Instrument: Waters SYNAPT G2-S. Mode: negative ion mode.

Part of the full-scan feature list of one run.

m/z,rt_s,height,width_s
419.134,160,2.0e3,3
590.284,160,1.8e3,15
378.158,160,1.5e3,5
141.056,160,1.2e3,3
309.145,160,1.2e3,5
525.160,160,1.1e3,5
216.981,160,1.0e3,17
283.119,160,1.0e3,9
565.120,160,9.1e2,6
242.139,160,7.1e2,3
143.071,160,6.5e2,4
461.239,160,5.6e2,21
257.049,160,5.1e2,10
149.060,160,4.7e2,18
331.175,160,4.6e2,23
236.056,160,3.0e2,23
225.087,160,3.0e2,6
416.193,161,4.2e3,6
241.108,161,4.0e3,4
215.092,161,3.5e3,5
665.172,161,2.7e3,4
171.102,161,2.3e3,4
333.155,161,1.6e3,4
358.127,161,1.2e3,4
187.097,161,1.0e3,9
355.103,161,1.0e3,4
277.119,161,9.0e2,6
435.131,161,4.8e2,8
401.141,161,4.2e2,4
127.076,162,2.0e3,4
379.198,162,1.6e3,4
609.183,162,1.6e3,4
365.085,162,1.5e3,5
404.193,162,1.4e3,9
145.065,162,1.3e3,3
171.066,162,1.1e3,4
273.170,162,9.7e2,5
358.097,162,8.5e2,8
315.072,162,7.6e2,4
402.045,162,7.2e2,16
369.118,162,6.8e2,12
350.128,162,4.3e2,5
413.180,162,3.1e2,25
374.126,162,2.7e2,11
404.196,163,1.6e3,5
231.123,163,9.6e2,6
598.126,163,5.4e2,9
357.117,163,5.2e2,5
265.073,163,4.9e2,4
637.107,163,2.8e2,30
488.158,164,4.1e3,4
306.138,164,3.9e3,5
385.113,164,2.3e3,5
418.208,164,2.1e3,5
253.050,164,1.8e3,5
288.145,164,1.8e3,3
261.133,164,1.1e3,8
204.066,164,1.1e3,6
250.071,164,8.0e2,3
187.007,164,7.6e2,23
232.000,164,4.3e2,23
382.066,164,4.0e2,14
253.108,164,2.9e2,5
129.018,164,2.8e2,9
203.127,164,2.6e2,8
353.035,164,2.5e2,12
388.158,165,2.5e3,5
320.117,165,2.0e3,5
111.081,165,1.6e3,5
242.013,165,1.6e3,13
256.119,165,1.5e3,7
341.125,165,1.4e3,7
282.134,165,1.3e3,6
264.123,165,1.3e3,4
215.128,165,1.2e3,5
263.092,165,7.4e2,7
204.030,165,5.6e2,29
289.077,165,5.5e2,9
447.224,165,4.9e2,14
351.020,165,2.9e2,7
307.140,167,3.8e3,5
449.112,167,9.9e2,5
362.161,167,6.3e2,11
228.124,167,5.0e2,7
258.135,167,4.7e2,7
439.160,167,4.7e2,12
301.039,167,2.8e2,12
378.158,168,2.2e3,5
429.176,168,1.3e3,5
225.076,168,9.3e2,6
446.993,168,8.1e2,10
274.074,168,4.2e2,5
121.029,168,4.1e2,12
515.046,168,3.4e2,4
535.182,169,4.3e3,5
666.090,169,2.1e3,4
685.163,169,2.0e3,6
677.117,169,1.6e3,6
195.066,169,1.5e3,6
405.176,169,1.4e3,4
